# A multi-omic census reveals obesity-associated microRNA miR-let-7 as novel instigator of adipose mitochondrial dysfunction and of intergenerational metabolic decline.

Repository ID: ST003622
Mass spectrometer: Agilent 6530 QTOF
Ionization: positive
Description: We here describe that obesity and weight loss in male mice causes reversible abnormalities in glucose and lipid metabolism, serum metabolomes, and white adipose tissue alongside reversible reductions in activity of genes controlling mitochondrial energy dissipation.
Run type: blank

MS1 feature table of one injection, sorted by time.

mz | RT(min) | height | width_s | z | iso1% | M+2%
100.156 | 5.84 | 1.7e3 | 7 | - | - | -
184.985 | 5.84 | 1.2e3 | 3 | - | - | -
235.130 | 5.84 | 1.2e3 | 3 | - | - | -
151.036 | 5.84 | 1.0e3 | 5 | - | - | -
230.174 | 5.84 | 7.9e2 | 2 | - | - | -
263.126 | 5.85 | 2.0e3 | 9 | - | - | -
147.982 | 5.85 | 1.0e3 | 12 | - | - | -
227.128 | 5.85 | 1.1e3 | 4 | - | - | -
304.280 | 5.85 | 9.2e2 | 2 | - | - | -
391.280 | 5.85 | 8.5e2 | 4 | - | - | -
140.068 | 5.86 | 2.8e3 | 26 | - | - | -
354.337 | 5.86 | 1.2e3 | 3 | - | - | -
274.271 | 5.86 | 1.2e3 | 4 | - | - | -
136.051 | 5.86 | 1.7e3 | 15 | - | - | -
439.177 | 5.86 | 1.2e3 | 4 | - | - | -
493.159 | 5.87 | 3.0e3 | 3 | 1 | 30 | -
242.286 | 5.87 | 2.1e3 | 2 | - | - | -
154.968 | 5.87 | 9.5e2 | 16 | - | - | -
335.212 | 5.87 | 8.6e2 | 4 | - | - | -
240.233 | 5.87 | 1.9e3 | 2 | - | - | -
299.114 | 5.87 | 1.8e3 | 2 | 1 | 29 | -
549.213 | 5.87 | 8.7e2 | 6 | - | - | -
391.285 | 5.87 | 8.1e2 | 1 | - | - | -
178.122 | 5.88 | 1.5e3 | 15 | - | - | -
156.041 | 5.88 | 1.3e3 | 5 | - | - | -
100.157 | 5.89 | 1.6e3 | 11 | - | - | -
397.166 | 5.89 | 1.0e3 | 6 | - | - | -
145.110 | 5.89 | 7.7e2 | 3 | - | - | -
227.126 | 5.90 | 1.3e3 | 4 | - | - | -
381.192 | 5.90 | 1.1e3 | 2 | - | - | -
395.148 | 5.90 | 9.5e2 | 4 | - | - | -
144.036 | 5.90 | 8.7e2 | 9 | - | - | -
159.022 | 5.90 | 7.5e2 | 4 | - | - | -
451.195 | 5.91 | 2.5e3 | 7 | 1 | 39 | -
467.169 | 5.91 | 1.4e3 | 8 | - | - | -
274.275 | 5.91 | 1.3e3 | 3 | - | - | -
922.322 | 5.91 | 1.1e3 | 2 | - | - | -
532.231 | 5.91 | 2.5e3 | 2 | - | - | -
356.350 | 5.91 | 1.5e3 | 4 | - | - | -
553.156 | 5.91 | 1.0e3 | 3 | - | - | -
89.009 | 5.92 | 7.8e2 | 6 | - | - | -
695.146 | 5.93 | 7.7e2 | 4 | - | - | -
575.141 | 5.94 | 3.1e3 | 4 | 1 | 34 | -
263.076 | 5.94 | 1.4e3 | 6 | - | - | -
158.963 | 5.94 | 1.2e3 | 7 | - | - | -
199.169 | 5.94 | 2.9e3 | 2 | - | - | -
663.192 | 5.95 | 2.9e3 | 2 | - | - | -
439.175 | 5.95 | 1.1e3 | 2 | - | - | -
569.121 | 5.95 | 8.5e2 | 4 | - | - | -
274.197 | 5.95 | 8.2e2 | 5 | - | - | -
622.285 | 5.95 | 7.9e2 | 2 | - | - | -
354.334 | 5.95 | 1.1e3 | 2 | - | - | -
227.126 | 5.96 | 1.6e3 | 5 | - | - | -
707.223 | 5.96 | 1.1e3 | 2 | - | - | -
242.281 | 5.96 | 9.7e2 | 2 | - | - | -
217.107 | 5.96 | 8.7e2 | 3 | - | - | -
666.316 | 5.96 | 8.3e2 | 3 | - | - | -
713.291 | 5.96 | 2.5e3 | 2 | 1 | 42 | -
735.274 | 5.96 | 1.9e3 | 3 | - | - | -
213.148 | 5.97 | 2.6e3 | 2 | - | - | -
110.011 | 5.97 | 1.2e3 | 9 | - | - | -
287.144 | 5.97 | 8.6e2 | 2 | - | - | -
752.359 | 5.97 | 1.7e3 | 2 | - | - | -
191.165 | 5.97 | 1.2e3 | 2 | - | - | -
739.168 | 5.98 | 2.2e3 | 2 | - | - | -
261.114 | 5.98 | 1.7e3 | 3 | - | - | -
613.155 | 5.98 | 8.3e2 | 5 | - | - | -
317.194 | 5.98 | 3.0e3 | 2 | - | - | -
597.187 | 5.98 | 2.6e3 | 2 | - | - | -
339.180 | 5.98 | 2.2e3 | 2 | - | - | -
613.147 | 5.98 | 1.3e3 | 3 | - | - | -
671.183 | 5.98 | 1.1e3 | 2 | - | - | -
716.123 | 5.99 | 7.5e2 | 8 | - | - | -
184.985 | 6.00 | 1.5e3 | 5 | - | - | -
263.081 | 6.00 | 1.2e3 | 5 | - | - | -
783.193 | 6.01 | 1.7e3 | 4 | 1 | 48 | -
641.211 | 6.01 | 2.4e3 | 3 | 1 | 39 | -
368.206 | 6.01 | 1.7e3 | 5 | - | - | -
360.203 | 6.01 | 1.3e3 | 2 | 1 | 38 | -
274.274 | 6.01 | 9.1e2 | 15 | - | - | -
109.075 | 6.01 | 8.0e2 | 4 | - | - | -
147.079 | 6.01 | 7.6e2 | 6 | - | - | -
133.101 | 6.02 | 1.3e3 | 3 | - | - | -
657.179 | 6.02 | 8.2e2 | 3 | - | - | -
439.190 | 6.02 | 8.0e2 | 6 | - | - | -
316.178 | 6.02 | 1.3e3 | 3 | - | - | -
593.234 | 6.02 | 8.3e2 | 9 | - | - | -
258.279 | 6.03 | 2.1e3 | 2 | - | - | -
318.300 | 6.03 | 1.8e3 | 3 | - | - | -
263.076 | 6.03 | 1.3e3 | 3 | - | - | -
251.176 | 6.03 | 1.3e3 | 3 | - | - | -
312.326 | 6.04 | 8.6e2 | 2 | - | - | -
233.117 | 6.05 | 1.9e3 | 2 | - | - | -
827.220 | 6.05 | 1.5e3 | 4 | 1 | 47 | -
685.238 | 6.05 | 2.1e3 | 4 | 1 | 39 | -
272.257 | 6.07 | 3.0e3 | 2 | 1 | 25 | -
442.303 | 6.07 | 1.3e3 | 11 | - | - | -
729.268 | 6.07 | 1.1e3 | 5 | 1 | 51 | -
391.285 | 6.07 | 8.9e2 | 5 | - | - | -
356.352 | 6.07 | 8.3e2 | 8 | - | - | -
301.077 | 6.08 | 2.9e3 | 2 | 1 | 27 | -
140.067 | 6.08 | 1.4e3 | 3 | - | - | -
871.243 | 6.08 | 1.2e3 | 4 | - | - | -
263.081 | 6.08 | 1.2e3 | 2 | - | - | -
678.416 | 6.08 | 9.7e2 | 3 | - | - | -
151.034 | 6.08 | 8.2e2 | 8 | - | - | -
757.317 | 6.09 | 3.3e3 | 6 | 1 | 46 | -
243.100 | 6.10 | 2.6e3 | 1 | - | - | -
795.273 | 6.10 | 2.3e3 | 3 | - | - | -
269.208 | 6.10 | 1.2e3 | 6 | - | - | -
136.051 | 6.11 | 1.5e3 | 3 | - | - | -
64.082 | 6.11 | 1.0e3 | 17 | - | - | -
269.211 | 6.11 | 9.7e2 | 5 | - | - | -
796.385 | 6.11 | 2.7e3 | 4 | 1 | 43 | -
459.139 | 6.11 | 7.7e2 | 3 | - | - | -
177.164 | 6.12 | 2.9e3 | 2 | - | - | -
823.325 | 6.12 | 2.7e3 | 4 | 1 | 44 | -
801.342 | 6.12 | 1.7e3 | 4 | 1 | 50 | -
144.034 | 6.12 | 9.3e2 | 22 | - | - | -
839.295 | 6.12 | 7.7e2 | 3 | - | - | -
178.162 | 6.12 | 7.5e2 | 1 | - | - | -
173.081 | 6.12 | 9.2e2 | 13 | - | - | -
840.408 | 6.13 | 1.2e3 | 3 | 1 | 51 | -
147.079 | 6.13 | 8.4e2 | 3 | - | - | -
198.186 | 6.14 | 1.9e3 | 2 | - | - | -
178.124 | 6.14 | 1.1e3 | 9 | - | - | -
305.207 | 6.15 | 1.3e3 | 3 | - | - | -
351.204 | 6.15 | 1.1e3 | 5 | - | - | -
433.326 | 6.15 | 8.3e2 | 7 | - | - | -
247.132 | 6.16 | 2.0e3 | 2 | - | - | -
219.138 | 6.16 | 1.3e3 | 2 | - | - | -
100.184 | 6.16 | 1.1e3 | 7 | - | - | -
145.112 | 6.16 | 9.4e2 | 4 | - | - | -
374.318 | 6.16 | 7.6e2 | 3 | - | - | -
195.994 | 6.16 | 8.2e2 | 11 | - | - | -
527.226 | 6.17 | 1.0e3 | 17 | - | - | -
167.015 | 6.17 | 9.6e2 | 5 | - | - | -
409.227 | 6.18 | 2.5e3 | 7 | - | - | -
442.301 | 6.18 | 2.3e3 | 5 | - | - | -
147.983 | 6.18 | 1.2e3 | 18 | - | - | -
593.234 | 6.18 | 9.1e2 | 12 | - | - | -
159.028 | 6.18 | 8.1e2 | 2 | - | - | -
110.010 | 6.18 | 7.6e2 | 7 | - | - | -
272.188 | 6.19 | 1.7e3 | 2 | - | - | -
480.230 | 6.19 | 8.5e2 | 3 | - | - | -
349.196 | 6.19 | 8.4e2 | 2 | - | - | -
637.275 | 6.19 | 7.9e2 | 7 | - | - | -
369.225 | 6.19 | 7.5e2 | 5 | - | - | -
195.127 | 6.19 | 9.7e2 | 8 | - | - | -
369.230 | 6.19 | 7.6e2 | 3 | - | - | -
214.093 | 6.20 | 1.4e3 | 2 | - | - | -
172.094 | 6.21 | 7.9e2 | 2 | - | - | -
442.305 | 6.22 | 1.9e3 | 3 | - | - | -
333.205 | 6.23 | 1.0e3 | 9 | - | - | -
488.170 | 6.23 | 8.4e2 | 4 | - | - | -
503.143 | 6.23 | 1.7e3 | 4 | - | - | -
422.332 | 6.24 | 1.2e3 | 3 | - | - | -
474.317 | 6.24 | 1.1e3 | 4 | - | - | -
391.279 | 6.24 | 1.0e3 | 9 | - | - | -
147.077 | 6.24 | 8.1e2 | 2 | - | - | -
495.200 | 6.24 | 2.3e3 | 6 | - | - | -
483.207 | 6.24 | 9.1e2 | 6 | - | - | -
637.264 | 6.24 | 8.4e2 | 3 | - | - | -
194.124 | 6.24 | 7.5e2 | 3 | - | - | -
333.202 | 6.25 | 1.2e3 | 7 | - | - | -
159.027 | 6.25 | 9.0e2 | 4 | - | - | -
479.224 | 6.26 | 3.3e3 | 7 | 1 | 35 | -
457.158 | 6.26 | 1.1e3 | 5 | - | - | -
458.272 | 6.26 | 9.3e2 | 5 | - | - | -
228.132 | 6.26 | 7.5e2 | 4 | - | - | -
527.222 | 6.26 | 7.4e2 | 2 | - | - | -
736.453 | 6.26 | 1.2e3 | 3 | 1 | 51 | -
173.078 | 6.26 | 1.2e3 | 7 | - | - | -
473.143 | 6.26 | 8.8e2 | 4 | - | - | -
395.259 | 6.26 | 7.8e2 | 4 | - | - | -
145.113 | 6.27 | 1.2e3 | 5 | - | - | -
425.216 | 6.27 | 9.1e2 | 3 | - | - | -
177.164 | 6.28 | 1.3e3 | 2 | - | - | -
335.218 | 6.28 | 1.2e3 | 23 | - | - | -
345.222 | 6.28 | 9.2e2 | 3 | - | - | -
496.201 | 6.28 | 7.8e2 | 4 | - | - | -
195.173 | 6.28 | 2.8e3 | 2 | - | - | -
392.225 | 6.28 | 1.3e3 | 4 | - | - | -
391.207 | 6.28 | 7.9e2 | 2 | - | - | -
330.336 | 6.29 | 2.6e3 | 3 | - | - | -
280.161 | 6.29 | 9.2e2 | 4 | - | - | -
278.179 | 6.29 | 8.4e2 | 2 | - | - | -
351.208 | 6.29 | 1.4e3 | 8 | - | - | -
262.144 | 6.29 | 1.4e3 | 2 | - | - | -
323.183 | 6.29 | 1.0e3 | 4 | - | - | -
274.269 | 6.29 | 9.2e2 | 5 | - | - | -
307.186 | 6.29 | 8.4e2 | 3 | - | - | -
274.203 | 6.30 | 1.1e3 | 5 | - | - | -
286.308 | 6.30 | 7.8e2 | 2 | - | - | -
149.024 | 6.30 | 1.0e3 | 10 | - | - | -
151.110 | 6.30 | 9.7e2 | 11 | - | - | -
484.375 | 6.30 | 7.8e2 | 4 | - | - | -
295.133 | 6.31 | 1.5e3 | 6 | - | - | -
127.148 | 6.31 | 9.6e2 | 7 | - | - | -
293.173 | 6.31 | 9.1e2 | 4 | - | - | -
632.306 | 6.31 | 7.7e2 | 5 | - | - | -
433.325 | 6.32 | 1.1e3 | 3 | - | - | -
558.420 | 6.32 | 1.4e3 | 7 | - | - | -
304.175 | 6.33 | 3.6e3 | 3 | - | - | -
299.349 | 6.33 | 3.5e3 | 2 | - | - | -
577.269 | 6.33 | 9.5e2 | 3 | 1 | 46 | -
113.061 | 6.33 | 9.4e2 | 3 | - | - | -
147.078 | 6.33 | 9.5e2 | 3 | - | - | -
136.053 | 6.34 | 1.9e3 | 37 | - | - | -
104.107 | 6.34 | 9.9e2 | 12 | - | - | -
172.168 | 6.35 | 3.2e3 | 2 | - | - | -
407.225 | 6.35 | 1.2e3 | 4 | - | - | -
395.252 | 6.35 | 1.1e3 | 4 | - | - | -
274.199 | 6.35 | 8.1e2 | 3 | - | - | -
172.095 | 6.35 | 1.1e3 | 16 | - | - | -
352.337 | 6.35 | 7.9e2 | 8 | - | - | -
424.241 | 6.36 | 2.0e3 | 3 | - | - | -
229.273 | 6.36 | 7.9e2 | 6 | - | - | -
345.226 | 6.37 | 3.4e3 | 2 | - | - | -
367.208 | 6.37 | 3.4e3 | 2 | - | - | -
223.989 | 6.37 | 2.2e3 | 44 | - | - | -
263.131 | 6.37 | 1.4e3 | 5 | - | - | -
419.478 | 6.37 | 1.4e3 | 3 | - | - | -
274.272 | 6.37 | 1.0e3 | 6 | - | - | -
195.123 | 6.37 | 8.4e2 | 5 | - | - | -
483.211 | 6.37 | 7.6e2 | 5 | - | - | -
593.237 | 6.37 | 7.5e2 | 16 | - | - | -
439.208 | 6.38 | 2.9e3 | 5 | - | - | -
323.186 | 6.38 | 7.5e2 | 3 | - | - | -
493.238 | 6.38 | 9.6e2 | 4 | - | - | -
349.189 | 6.38 | 7.8e2 | 2 | - | - | -
860.603 | 6.39 | 1.4e3 | 12 | - | - | -
406.203 | 6.39 | 1.1e3 | 16 | - | - | -
487.167 | 6.39 | 2.9e3 | 5 | 1 | 31 | -
471.177 | 6.39 | 8.7e2 | 4 | - | - | -
186.980 | 6.39 | 7.5e2 | 6 | - | - | -
402.358 | 6.40 | 2.9e3 | 2 | - | - | -
222.184 | 6.40 | 2.5e3 | 3 | - | - | -
503.148 | 6.40 | 1.6e3 | 6 | - | - | -
217.156 | 6.40 | 9.5e2 | 3 | - | - | -
178.121 | 6.40 | 1.3e3 | 19 | - | - | -
418.280 | 6.40 | 1.2e3 | 5 | - | - | -
81.071 | 6.40 | 1.1e3 | 4 | - | - | -
440.212 | 6.40 | 1.0e3 | 5 | - | - | -
614.441 | 6.40 | 8.8e2 | 4 | - | - | -
137.132 | 6.41 | 2.5e3 | 3 | - | - | -
224.105 | 6.41 | 1.5e3 | 2 | - | - | -
418.285 | 6.41 | 1.4e3 | 4 | - | - | -
100.185 | 6.41 | 1.2e3 | 2 | - | - | -
355.255 | 6.41 | 1.1e3 | 2 | - | - | -
419.538 | 6.41 | 9.9e2 | 4 | - | - | -
304.181 | 6.41 | 8.1e2 | 3 | - | - | -
452.203 | 6.42 | 3.0e3 | 2 | 1 | 38 | -
227.200 | 6.42 | 2.6e3 | 2 | - | - | -
570.417 | 6.42 | 1.2e3 | 3 | 1 | 34 | -
391.283 | 6.42 | 9.9e2 | 3 | - | - | -
509.222 | 6.42 | 8.5e2 | 4 | - | - | -
343.279 | 6.42 | 7.7e2 | 5 | - | - | -
351.212 | 6.42 | 1.7e3 | 11 | - | - | -
526.392 | 6.42 | 1.6e3 | 4 | 1 | 29 | -
794.501 | 6.42 | 1.1e3 | 4 | - | - | -
104.104 | 6.42 | 1.0e3 | 2 | - | - | -
487.317 | 6.42 | 8.8e2 | 2 | - | - | -
659.468 | 6.43 | 1.0e3 | 4 | - | - | -
482.368 | 6.43 | 2.1e3 | 4 | - | - | -
621.199 | 6.43 | 1.1e3 | 3 | - | - | -
485.190 | 6.43 | 9.1e2 | 4 | - | - | -
501.176 | 6.43 | 8.8e2 | 3 | - | - | -
147.111 | 6.43 | 8.2e2 | 7 | - | - | -
493.242 | 6.44 | 1.4e3 | 7 | - | - | -
443.298 | 6.44 | 1.3e3 | 3 | 1 | 35 | -
205.144 | 6.44 | 1.2e3 | 8 | - | - | -
355.248 | 6.44 | 9.6e2 | 3 | - | - | -
605.225 | 6.44 | 9.4e2 | 3 | - | - | -
194.131 | 6.44 | 8.4e2 | 3 | - | - | -
263.076 | 6.44 | 1.9e3 | 13 | - | - | -
438.340 | 6.44 | 1.5e3 | 4 | - | - | -
393.242 | 6.44 | 9.8e2 | 2 | - | - | -
455.299 | 6.44 | 7.7e2 | 3 | - | - | -
439.199 | 6.45 | 1.1e3 | 4 | - | - | -
353.224 | 6.45 | 9.5e2 | 5 | - | - | -
205.142 | 6.45 | 1.2e3 | 4 | - | - | -
413.276 | 6.45 | 9.0e2 | 3 | - | - | -
399.195 | 6.45 | 7.5e2 | 4 | - | - | -
100.156 | 6.46 | 2.4e3 | 25 | - | - | -
277.176 | 6.46 | 1.3e3 | 3 | - | - | -
399.263 | 6.46 | 8.7e2 | 4 | - | - | -
147.077 | 6.46 | 1.2e3 | 7 | - | - | -
195.124 | 6.46 | 1.1e3 | 3 | - | - | -
140.069 | 6.47 | 2.5e3 | 24 | - | - | -
311.215 | 6.47 | 9.2e2 | 2 | - | - | -
593.231 | 6.47 | 9.0e2 | 5 | - | - | -
319.221 | 6.47 | 8.9e2 | 4 | - | - | -
422.325 | 6.47 | 8.5e2 | 3 | - | - | -
199.142 | 6.48 | 9.0e2 | 3 | - | - | -
748.428 | 6.48 | 8.8e2 | 5 | - | - | -
156.042 | 6.48 | 1.5e3 | 6 | - | - | -
473.143 | 6.48 | 1.3e3 | 8 | - | - | -
635.313 | 6.49 | 1.1e3 | 4 | - | - | -
335.216 | 6.49 | 1.5e3 | 34 | - | - | -
173.081 | 6.49 | 1.3e3 | 12 | - | - | -
106.086 | 6.49 | 1.3e3 | 2 | - | - | -
306.171 | 6.49 | 1.2e3 | 3 | - | - | -
395.262 | 6.49 | 1.0e3 | 3 | - | - | -
483.205 | 6.49 | 8.4e2 | 5 | - | - | -
490.168 | 6.49 | 8.1e2 | 1 | - | - | -
630.359 | 6.49 | 7.8e2 | 5 | - | - | -
457.167 | 6.50 | 1.4e3 | 4 | - | - | -
106.083 | 6.50 | 1.0e3 | 4 | - | - | -
434.331 | 6.50 | 7.8e2 | 3 | - | - | -
145.077 | 6.50 | 2.9e3 | 3 | - | - | -
406.207 | 6.50 | 1.3e3 | 10 | - | - | -
367.196 | 6.50 | 1.0e3 | 4 | - | - | -
324.362 | 6.50 | 1.0e3 | 2 | - | - | -
300.280 | 6.51 | 8.0e2 | 4 | - | - | -
64.082 | 6.51 | 1.3e3 | 22 | - | - | -
297.241 | 6.52 | 1.9e3 | 5 | - | - | -
358.366 | 6.52 | 1.8e3 | 3 | - | - | -
304.298 | 6.52 | 1.0e3 | 6 | - | - | -
309.137 | 6.52 | 1.0e3 | 6 | - | - | -
294.181 | 6.53 | 8.3e2 | 4 | - | - | -
507.256 | 6.53 | 1.8e3 | 4 | - | - | -
423.211 | 6.53 | 1.4e3 | 2 | - | - | -
616.462 | 6.53 | 1.2e3 | 5 | - | - | -
333.203 | 6.53 | 1.2e3 | 15 | - | - | -
449.151 | 6.53 | 9.6e2 | 3 | - | - | -
528.373 | 6.53 | 9.3e2 | 5 | - | - | -
150.114 | 6.53 | 8.2e2 | 3 | - | - | -
295.194 | 6.54 | 2.9e3 | 2 | - | - | -
508.263 | 6.54 | 1.2e3 | 5 | - | - | -
293.177 | 6.54 | 2.5e3 | 8 | - | - | -
521.260 | 6.54 | 1.4e3 | 4 | - | - | -
127.077 | 6.54 | 9.2e2 | 3 | - | - | -
411.245 | 6.54 | 8.3e2 | 3 | - | - | -
300.217 | 6.55 | 1.5e3 | 2 | - | - | -
332.330 | 6.55 | 1.2e3 | 6 | - | - | -
124.087 | 6.55 | 1.0e3 | 18 | - | - | -
409.234 | 6.55 | 9.5e2 | 3 | - | - | -
239.155 | 6.55 | 8.7e2 | 3 | - | - | -
229.273 | 6.55 | 8.3e2 | 16 | - | - | -
471.175 | 6.55 | 2.9e3 | 3 | 1 | 22 | -
487.166 | 6.55 | 2.3e3 | 2 | - | - | -
283.191 | 6.55 | 2.1e3 | 3 | - | - | -
554.271 | 6.55 | 1.0e3 | 4 | - | - | -
523.236 | 6.55 | 9.3e2 | 7 | - | - | -
108.080 | 6.55 | 7.6e2 | 2 | - | - | -
559.225 | 6.56 | 1.5e3 | 3 | 1 | 32 | -
223.990 | 6.56 | 1.4e3 | 13 | - | - | -
321.238 | 6.56 | 8.6e2 | 4 | - | - | -
159.024 | 6.56 | 8.5e2 | 8 | - | - | -
488.161 | 6.56 | 7.9e2 | 2 | - | - | -
309.135 | 6.56 | 1.5e3 | 11 | - | - | -
342.368 | 6.56 | 1.4e3 | 4 | - | - | -
274.273 | 6.56 | 1.1e3 | 11 | - | - | -
319.217 | 6.56 | 1.1e3 | 3 | - | - | -
263.077 | 6.57 | 2.0e3 | 8 | - | - | -
352.338 | 6.57 | 1.3e3 | 3 | - | - | -
245.110 | 6.57 | 1.1e3 | 2 | - | - | -
349.193 | 6.57 | 9.6e2 | 2 | - | - | -
369.234 | 6.57 | 7.7e2 | 5 | - | - | -
147.109 | 6.57 | 7.5e2 | 2 | - | - | -
195.125 | 6.58 | 1.1e3 | 6 | - | - | -
482.228 | 6.58 | 8.6e2 | 7 | - | - | -
483.219 | 6.58 | 8.1e2 | 3 | - | - | -
198.185 | 6.58 | 7.5e2 | 2 | - | - | -
331.224 | 6.58 | 1.7e3 | 5 | - | - | -
852.541 | 6.58 | 1.2e3 | 4 | - | - | -
409.241 | 6.58 | 1.0e3 | 2 | - | - | -
341.283 | 6.58 | 8.0e2 | 5 | - | - | -
304.181 | 6.58 | 8.0e2 | 2 | - | - | -
459.273 | 6.58 | 7.9e2 | 2 | - | - | -
226.952 | 6.59 | 1.6e3 | 10 | - | - | -
725.555 | 6.59 | 7.4e2 | 6 | - | - | -
252.124 | 6.59 | 9.6e2 | 2 | - | - | -
141.960 | 6.59 | 9.3e2 | 4 | - | - | -
457.162 | 6.60 | 1.3e3 | 9 | - | - | -
178.123 | 6.60 | 1.2e3 | 16 | - | - | -
447.343 | 6.60 | 9.0e2 | 3 | - | - | -
288.255 | 6.61 | 1.6e3 | 2 | - | - | -
327.195 | 6.61 | 1.1e3 | 3 | - | - | -
135.118 | 6.61 | 9.2e2 | 2 | - | - | -
367.222 | 6.61 | 8.4e2 | 2 | - | - | -
693.364 | 6.61 | 7.8e2 | 4 | - | - | -
324.271 | 6.61 | 7.4e2 | 3 | - | - | -
329.227 | 6.61 | 1.4e3 | 6 | - | - | -
688.403 | 6.61 | 1.3e3 | 3 | - | - | -
153.126 | 6.61 | 1.2e3 | 2 | - | - | -
106.086 | 6.61 | 1.1e3 | 15 | - | - | -
394.245 | 6.61 | 8.6e2 | 8 | - | - | -
358.368 | 6.61 | 8.1e2 | 3 | - | - | -
191.177 | 6.62 | 1.6e3 | 4 | - | - | -
806.468 | 6.62 | 1.2e3 | 3 | 1 | 50 | -
307.243 | 6.62 | 1.1e3 | 1 | - | - | -
717.510 | 6.62 | 1.0e3 | 3 | - | - | -
614.450 | 6.62 | 8.4e2 | 4 | - | - | -
143.957 | 6.62 | 9.2e2 | 8 | - | - | -
693.353 | 6.62 | 8.5e2 | 3 | - | - | -
367.205 | 6.62 | 7.6e2 | 2 | - | - | -
186.183 | 6.63 | 9.6e2 | 2 | - | - | -
369.242 | 6.63 | 8.4e2 | 3 | - | - | -
